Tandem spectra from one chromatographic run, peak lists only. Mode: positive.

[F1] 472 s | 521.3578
[96.021 6],[139.016 5],[148.007 10],[165.081 7],[179.108 15],[184.071 26],[192.066 6],[205.154 5],[209.119 7],[211.097 15],[221.112 11],[235.130 50],[236.138 7],[249.136 5],[253.103 5],[253.200 5],[255.119 12],[261.232 5],[277.146 6],[277.178 6],[291.194 7],[305.199 9],[305.215 10],[333.239 10],[349.239 10],[362.240 7],[379.210 7],[477.253 9],[482.235 5],[486.261 6],[489.346 6],[501.360 8],[518.361 5],[519.239 5],[519.366 100],[521.355 87]

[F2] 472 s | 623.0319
[125.992 5],[184.080 5],[195.099 5],[209.115 4],[235.136 4],[267.943 4],[287.947 5],[289.933 8],[290.932 4],[291.912 4],[291.939 4],[311.953 4],[331.954 11],[333.941 5],[351.953 8],[352.933 4],[353.953 7],[373.969 6],[393.967 24],[395.967 6],[413.968 17],[414.964 4],[415.941 6],[415.975 18],[455.989 18],[457.984 7],[475.993 25],[477.990 38],[478.988 5],[540.006 100],[541.008 9],[558.018 31],[559.020 4],[620.407 5],[621.432 5],[623.035 78]

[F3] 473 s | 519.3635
[149.091 4],[151.068 2],[165.088 11],[166.095 3],[177.125 3],[179.103 3],[180.076 4],[193.089 3],[207.103 4],[221.118 4],[222.122 4],[235.077 2],[235.130 57],[236.133 7],[237.100 5],[249.145 4],[250.155 2],[251.123 2],[253.104 2],[263.156 3],[277.171 4],[291.154 2],[291.192 7],[293.204 2],[305.205 17],[306.210 4],[307.186 2],[319.220 4],[333.241 2],[337.258 2],[379.244 8],[477.270 6],[501.338 3],[503.248 4],[517.368 4],[519.363 100]

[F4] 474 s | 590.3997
[109.015 5],[122.002 6],[122.021 10],[123.032 5],[135.112 6],[137.044 8],[150.050 12],[162.998 12],[178.086 7],[191.139 8],[199.022 34],[206.112 11],[209.115 7],[217.045 6],[221.116 82],[222.116 16],[235.129 100],[236.105 10],[236.130 13],[249.149 6],[251.099 5],[262.136 15],[263.161 12],[280.135 10],[280.157 6],[297.130 14],[298.122 7],[305.206 5],[319.214 6],[333.232 6],[335.237 5],[365.284 5],[587.335 8],[587.387 6],[588.390 10],[590.393 8]

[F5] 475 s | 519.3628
[149.097 3],[163.110 2],[165.090 12],[179.103 5],[180.072 2],[184.072 3],[193.083 2],[193.116 2],[207.099 4],[208.109 2],[209.133 2],[222.123 5],[223.134 2],[235.128 57],[236.132 8],[237.103 4],[247.199 2],[249.146 3],[261.222 2],[277.179 3],[291.194 18],[292.196 4],[305.143 2],[305.209 13],[306.212 4],[319.209 2],[321.233 3],[335.263 2],[365.224 3],[379.247 5],[463.267 2],[501.352 3],[519.364 100]

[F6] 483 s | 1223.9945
[423.321 100],[424.325 28],[425.328 4],[441.332 31],[442.336 8],[464.348 5],[823.656 4]

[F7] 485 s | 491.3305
[197.079 55],[198.082 4],[211.093 31],[212.103 6],[225.109 100],[226.118 8],[470.279 3],[488.222 3],[488.293 15],[489.299 11],[491.331 8]

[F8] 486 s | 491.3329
[197.078 100],[198.080 6],[211.094 12],[225.112 20],[226.114 4],[488.300 4],[489.304 4],[491.329 4]

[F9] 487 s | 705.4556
[184.073 100],[185.077 10],[209.115 46],[210.118 4],[263.125 15],[264.129 3],[265.139 3]

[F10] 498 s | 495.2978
[116.111 2],[125.006 2],[138.102 1],[158.966 2],[163.107 2],[165.055 2],[182.149 2],[184.075 11],[197.079 4],[200.143 1],[208.046 2],[209.105 1],[211.106 2],[212.105 1],[225.109 8],[227.125 2],[245.218 2],[280.204 2],[454.323 2],[492.334 1],[493.277 2],[493.358 6],[495.298 100]

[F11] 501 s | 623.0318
[204.976 4],[247.931 4],[248.980 3],[264.264 4],[265.268 5],[269.936 4],[274.935 3],[289.941 10],[291.934 5],[311.941 3],[331.954 11],[351.960 10],[352.943 5],[353.953 5],[354.940 4],[371.970 4],[373.960 7],[391.976 4],[393.972 21],[395.963 6],[413.981 14],[415.972 14],[416.962 4],[435.982 4],[455.986 18],[457.962 3],[457.992 6],[475.991 24],[477.988 39],[478.986 6],[539.873 5],[540.006 96],[541.010 12],[558.016 33],[559.037 5],[623.031 100]

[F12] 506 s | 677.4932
[181.086 5],[184.073 60],[185.082 4],[195.101 9],[200.953 6],[209.114 73],[210.119 10],[221.115 29],[222.119 6],[224.125 4],[225.104 4],[235.130 100],[236.130 12],[237.109 5],[248.134 8],[249.114 5],[249.149 11],[250.143 4],[251.125 5],[261.146 5],[263.159 14],[265.140 76],[266.144 13],[277.142 4],[281.132 7],[295.151 10],[333.237 15],[334.246 5],[335.254 15],[347.220 4],[349.234 5],[365.228 33],[366.234 5],[367.242 5],[675.471 11],[677.486 13]

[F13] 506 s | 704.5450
[158.083 7],[184.073 100],[185.078 8],[185.133 3],[199.148 6],[209.131 11],[210.134 3],[211.149 6],[213.164 8],[226.955 3],[227.143 14],[227.180 6],[228.145 3],[229.161 4],[235.130 4],[241.156 3],[241.198 4],[319.239 23],[320.244 5],[335.219 6],[337.250 46],[338.255 12],[412.283 62],[413.285 18],[414.292 4]

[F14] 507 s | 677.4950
[177.125 4],[179.104 4],[184.073 37],[195.101 11],[200.956 4],[205.120 4],[209.115 74],[210.118 8],[221.114 55],[222.119 10],[225.114 3],[235.131 100],[236.130 13],[237.115 5],[248.138 11],[249.145 11],[250.143 3],[251.123 6],[263.145 6],[263.161 7],[265.140 75],[266.148 10],[277.140 5],[281.132 4],[291.152 4],[295.149 20],[333.239 14],[334.246 4],[335.255 13],[336.252 3],[347.213 3],[349.227 4],[365.227 33],[366.231 6],[367.249 5],[675.473 9]

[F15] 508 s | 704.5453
[125.001 4],[184.072 100],[185.076 10],[209.127 9],[213.159 3],[221.118 3],[227.146 12],[235.133 4],[319.239 11],[320.247 3],[335.213 6],[337.250 19],[338.253 5],[412.210 3],[412.283 32],[413.285 10],[414.293 4]

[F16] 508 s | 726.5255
[146.980 4],[184.075 31],[209.116 6],[221.111 4],[235.134 4],[237.110 3],[265.140 7],[337.258 6],[347.154 3],[365.188 4],[396.262 3],[412.271 6],[452.273 4],[470.289 100],[471.234 4],[471.293 33],[472.295 6],[542.487 4],[543.502 3],[543.526 3],[545.414 3],[658.615 12],[659.605 5],[723.462 4],[723.519 4],[726.530 77]

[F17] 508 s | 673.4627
[165.084 8],[181.078 8],[184.072 83],[195.098 13],[200.954 8],[205.120 6],[207.098 9],[209.114 86],[221.115 68],[222.117 9],[235.131 100],[237.109 8],[248.135 18],[249.147 18],[251.130 11],[261.144 14],[263.163 7],[264.123 12],[265.139 39],[277.144 17],[280.114 7],[291.160 15],[295.151 39],[319.194 7],[333.209 22],[333.234 16],[335.255 12],[349.233 16],[363.215 14],[365.224 21],[377.189 18],[431.238 7],[445.231 8],[573.376 9],[671.446 46],[673.464 24]

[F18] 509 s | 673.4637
[180.113 11],[184.073 80],[195.095 8],[200.947 12],[207.097 8],[209.076 8],[209.114 100],[219.134 9],[221.114 93],[235.130 78],[248.140 19],[249.154 14],[251.124 27],[261.148 9],[263.122 25],[264.136 8],[265.141 70],[277.138 26],[289.141 11],[291.158 17],[295.150 51],[305.172 10],[331.222 9],[333.167 10],[333.236 31],[334.246 9],[335.242 12],[347.218 11],[349.234 23],[361.197 8],[365.225 38],[377.192 16],[387.249 10],[431.234 29],[671.452 67],[673.462 46]

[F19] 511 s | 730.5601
[158.084 4],[159.120 3],[184.073 100],[185.077 4],[199.149 5],[209.132 8],[213.164 5],[227.143 9],[227.178 4],[228.148 3],[319.238 11],[320.244 5],[337.251 29],[338.257 7],[412.280 49],[413.288 13]

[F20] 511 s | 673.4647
[175.113 8],[179.105 7],[184.072 88],[191.107 8],[193.121 7],[195.100 11],[200.949 8],[207.097 10],[209.114 63],[221.115 86],[235.129 67],[237.110 10],[248.133 9],[249.105 9],[249.142 20],[251.127 13],[261.143 7],[263.127 28],[263.161 11],[264.136 7],[265.143 30],[266.142 7],[277.136 22],[279.116 10],[291.154 12],[295.153 100],[333.233 34],[335.254 8],[347.222 12],[349.241 23],[363.216 9],[365.226 50],[367.249 8],[377.192 9],[671.445 74],[673.466 37]

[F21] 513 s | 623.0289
[125.991 9],[186.964 5],[264.262 10],[265.271 5],[269.936 8],[287.955 7],[289.937 10],[290.006 6],[290.929 6],[291.936 5],[311.944 10],[329.961 6],[331.956 17],[333.958 5],[349.955 8],[351.969 13],[373.963 6],[393.967 25],[395.963 7],[413.977 13],[414.948 10],[415.968 16],[416.972 5],[455.987 18],[457.980 11],[475.990 28],[476.992 5],[477.915 7],[477.987 47],[478.997 9],[510.281 10],[540.004 100],[540.993 9],[557.923 5],[558.016 32],[623.031 93]

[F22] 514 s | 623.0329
[216.925 5],[245.934 6],[264.267 7],[282.283 5],[287.944 5],[289.942 11],[290.926 8],[291.932 5],[309.945 5],[311.948 6],[329.955 7],[331.916 6],[331.957 15],[351.958 11],[352.943 10],[391.962 7],[393.927 9],[393.967 28],[395.959 7],[413.977 22],[414.960 6],[415.969 8],[455.985 24],[457.973 5],[475.997 21],[477.983 36],[478.988 6],[510.262 9],[539.839 6],[539.880 5],[540.005 100],[541.000 17],[557.952 10],[558.014 28],[621.436 5],[623.033 96]

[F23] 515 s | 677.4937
[179.099 3],[184.072 13],[195.099 7],[200.952 4],[207.095 5],[209.114 100],[210.116 10],[221.115 41],[222.117 6],[223.127 5],[235.130 71],[236.133 8],[237.105 5],[249.142 4],[251.122 9],[263.123 6],[263.162 8],[264.130 20],[265.137 9],[266.147 3],[281.140 3],[295.150 75],[296.152 11],[333.237 22],[334.240 3],[335.255 4],[349.230 8],[363.212 8],[365.227 14],[367.243 4],[675.468 6],[677.497 9]

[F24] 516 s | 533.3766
[135.005 4],[200.958 3],[211.089 4],[225.109 14],[239.124 100],[240.129 11],[253.139 3]

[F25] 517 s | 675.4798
[179.104 5],[184.074 18],[195.099 12],[200.950 4],[207.100 8],[209.114 100],[210.118 11],[221.115 55],[222.118 5],[223.128 5],[235.130 77],[236.131 7],[249.145 9],[251.121 4],[263.125 8],[263.161 8],[264.133 83],[265.139 15],[277.140 7],[277.171 4],[281.134 5],[291.153 4],[293.132 4],[295.153 66],[296.155 8],[305.178 4],[333.239 23],[334.242 5],[335.247 6],[348.213 4],[349.228 8],[363.212 16],[365.231 12],[367.246 4],[673.490 5],[675.485 7]

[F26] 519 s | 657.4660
[152.113 8],[200.950 9],[209.119 36],[219.110 8],[226.953 11],[235.107 11],[235.131 13],[247.126 11],[249.142 8],[261.117 21],[261.149 44],[263.110 13],[265.139 39],[266.151 14],[276.168 11],[285.145 8],[287.161 8],[289.158 9],[291.133 9],[301.179 14],[309.238 13],[319.225 9],[332.235 10],[333.245 10],[343.218 8],[347.212 20],[349.225 13],[357.248 7],[363.220 14],[365.234 12],[393.228 8],[559.379 10],[559.413 11],[655.467 21],[655.528 8],[657.471 100]

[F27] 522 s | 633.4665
[109.029 9],[158.962 9],[177.126 5],[184.073 7],[191.084 7],[193.071 5],[221.116 27],[222.110 8],[223.104 7],[226.946 13],[235.090 5],[235.136 16],[250.252 14],[252.274 11],[253.270 6],[263.131 6],[263.161 6],[264.179 7],[264.267 100],[265.073 5],[265.141 56],[265.255 6],[265.275 6],[266.146 13],[268.259 7],[282.278 14],[305.209 8],[307.211 7],[321.200 9],[333.239 11],[337.237 5],[338.252 6],[349.238 15],[630.480 5],[631.411 9],[631.463 14]

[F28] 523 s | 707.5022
[179.101 16],[184.073 100],[185.073 8],[209.071 7],[209.115 41],[210.123 6],[221.113 9],[223.125 5],[235.132 24],[236.132 12],[237.109 6],[239.085 4],[239.123 10],[250.140 6],[251.125 10],[263.161 5],[264.156 5],[265.142 42],[266.145 8],[281.138 8],[293.156 5],[294.124 10],[295.124 6],[295.151 6],[308.146 14],[322.168 5],[335.256 6],[365.228 4],[395.241 21],[397.251 4],[454.290 4],[528.463 7],[652.458 5],[704.514 4],[705.472 6],[705.513 5]

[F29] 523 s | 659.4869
[175.111 10],[193.115 4],[195.094 5],[200.953 5],[209.114 20],[226.956 4],[233.158 5],[235.133 14],[249.103 4],[249.147 6],[253.101 4],[261.146 63],[262.146 8],[263.146 5],[264.271 4],[265.142 33],[266.142 6],[275.151 6],[289.177 8],[293.168 6],[331.220 8],[333.234 6],[349.187 8],[349.233 24],[350.244 6],[351.230 6],[363.217 5],[365.190 4],[365.226 6],[367.211 7],[457.290 5],[489.355 6],[559.391 5],[657.378 5],[657.475 34],[659.483 100]

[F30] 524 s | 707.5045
[179.105 18],[184.074 100],[185.078 13],[195.103 7],[200.955 4],[209.077 7],[209.116 44],[210.116 8],[221.114 26],[222.116 6],[223.094 8],[223.133 16],[225.106 5],[235.130 18],[236.127 19],[237.111 7],[239.122 11],[250.138 13],[251.128 14],[263.167 5],[264.156 7],[265.141 80],[266.142 13],[267.119 5],[281.128 7],[294.131 22],[295.152 13],[308.145 19],[309.148 5],[310.162 5],[325.161 17],[365.224 6],[395.240 29],[396.244 7],[397.253 7],[707.497 6]

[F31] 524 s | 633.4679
[158.967 12],[209.119 10],[211.100 16],[221.114 42],[222.112 9],[225.104 24],[226.953 35],[235.134 37],[237.110 16],[250.259 31],[251.127 10],[261.144 11],[263.163 10],[264.267 94],[265.140 100],[265.266 10],[266.134 9],[267.146 9],[277.164 20],[282.270 26],[305.221 9],[333.242 22],[337.205 13],[337.230 18],[338.213 12],[339.165 11],[347.213 10],[349.232 13],[431.334 10],[489.351 10],[510.289 14],[517.378 14],[618.622 12],[630.486 17],[631.465 35],[633.475 71]

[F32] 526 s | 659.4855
[175.105 4],[177.126 4],[189.118 4],[191.105 4],[193.120 4],[200.951 5],[209.115 20],[219.134 6],[221.116 6],[233.148 5],[235.128 25],[247.135 6],[261.073 5],[261.144 100],[262.147 20],[263.156 9],[264.267 10],[265.141 96],[266.143 13],[275.151 6],[289.176 14],[293.172 6],[331.224 23],[332.221 5],[333.238 7],[347.222 9],[349.235 19],[350.234 4],[351.257 10],[357.242 4],[363.224 5],[365.241 5],[443.259 4],[489.354 5],[657.475 21],[659.489 66]

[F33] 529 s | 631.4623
[158.963 9],[179.073 9],[193.132 9],[200.955 8],[207.099 16],[209.109 20],[211.093 13],[221.102 28],[222.111 10],[225.107 14],[226.910 8],[226.952 14],[235.131 58],[236.133 10],[237.112 10],[249.111 10],[253.102 9],[263.092 16],[263.125 100],[263.165 9],[265.142 25],[277.150 10],[305.154 8],[305.207 20],[331.229 8],[333.199 9],[333.238 15],[335.185 13],[347.220 9],[349.237 86],[350.240 15],[475.329 7],[494.286 10],[560.252 10],[629.436 26],[629.487 17]

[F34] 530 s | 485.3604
[135.004 3],[194.107 2],[219.060 3],[226.926 2],[413.259 6],[421.234 2],[443.301 2],[470.286 3],[483.371 2],[485.362 100]

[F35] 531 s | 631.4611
[158.964 11],[181.079 6],[193.087 8],[200.954 7],[209.116 21],[221.113 31],[222.115 8],[226.952 19],[235.079 13],[235.129 62],[236.109 7],[236.136 13],[237.105 8],[249.141 15],[263.122 100],[264.137 17],[275.197 8],[277.133 7],[305.205 24],[319.208 14],[321.227 6],[323.225 8],[333.232 26],[335.209 10],[337.204 10],[347.218 11],[349.232 39],[350.235 9],[362.877 7],[494.270 9],[494.297 12],[560.261 6],[561.264 10],[629.409 9],[629.449 21],[629.474 24]

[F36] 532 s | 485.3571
[124.938 3],[158.974 3],[184.880 3],[195.003 3],[216.912 3],[217.088 3],[219.060 4],[398.153 3],[411.238 4],[413.256 13],[437.243 4],[447.346 4],[452.274 5],[456.121 3],[470.264 6],[470.297 6],[483.353 3],[485.359 100]

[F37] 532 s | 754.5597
[146.939 4],[146.961 7],[146.982 17],[158.962 5],[163.153 5],[184.023 7],[184.074 60],[200.951 10],[216.921 6],[226.950 7],[239.122 6],[265.145 6],[309.131 5],[327.143 4],[342.894 6],[383.231 5],[395.244 5],[421.222 6],[459.249 5],[460.260 4],[470.289 100],[471.292 28],[472.291 6],[510.269 6],[529.037 4],[560.231 4],[570.407 4],[570.515 30],[571.466 4],[571.519 13],[694.481 14],[695.480 6],[695.513 8],[751.409 4],[752.537 5],[754.560 61]

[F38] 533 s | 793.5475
[146.982 9],[184.073 16],[200.949 11],[209.116 6],[216.899 7],[223.131 8],[226.957 25],[263.141 6],[265.144 7],[320.217 6],[333.242 11],[347.217 7],[349.214 11],[349.242 8],[363.213 6],[485.350 7],[502.443 6],[521.221 6],[542.491 100],[543.451 18],[543.494 36],[544.459 9],[658.377 6],[659.471 6],[666.360 6],[666.482 98],[667.429 14],[667.492 46],[668.489 8],[725.558 63],[726.553 16],[727.547 7],[789.560 9],[790.591 8],[791.521 8],[791.585 11]

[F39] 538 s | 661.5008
[191.143 4],[193.120 9],[209.116 16],[221.115 60],[222.120 9],[235.129 76],[236.135 8],[237.145 4],[249.147 13],[251.119 3],[261.142 12],[263.123 3],[263.158 16],[265.140 100],[266.146 15],[293.169 10],[333.238 37],[334.239 6],[335.255 4],[347.215 4],[349.229 25],[350.231 7],[363.214 4],[365.220 5],[659.490 20],[661.498 21]

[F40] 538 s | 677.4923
[195.100 44],[200.953 36],[207.100 17],[209.117 43],[221.115 100],[223.128 15],[225.105 14],[235.129 94],[236.133 16],[237.108 45],[238.114 26],[239.128 11],[249.150 16],[251.127 30],[253.112 12],[261.144 11],[263.122 13],[263.162 27],[264.137 21],[265.140 14],[267.104 11],[281.137 62],[293.136 23],[295.158 13],[305.208 11],[307.157 17],[321.163 27],[333.238 20],[335.258 19],[337.239 15],[349.224 21],[365.228 22],[381.223 14],[674.471 11],[675.466 14],[675.519 17]

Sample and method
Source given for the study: animalia
Mass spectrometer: maXis
Preparation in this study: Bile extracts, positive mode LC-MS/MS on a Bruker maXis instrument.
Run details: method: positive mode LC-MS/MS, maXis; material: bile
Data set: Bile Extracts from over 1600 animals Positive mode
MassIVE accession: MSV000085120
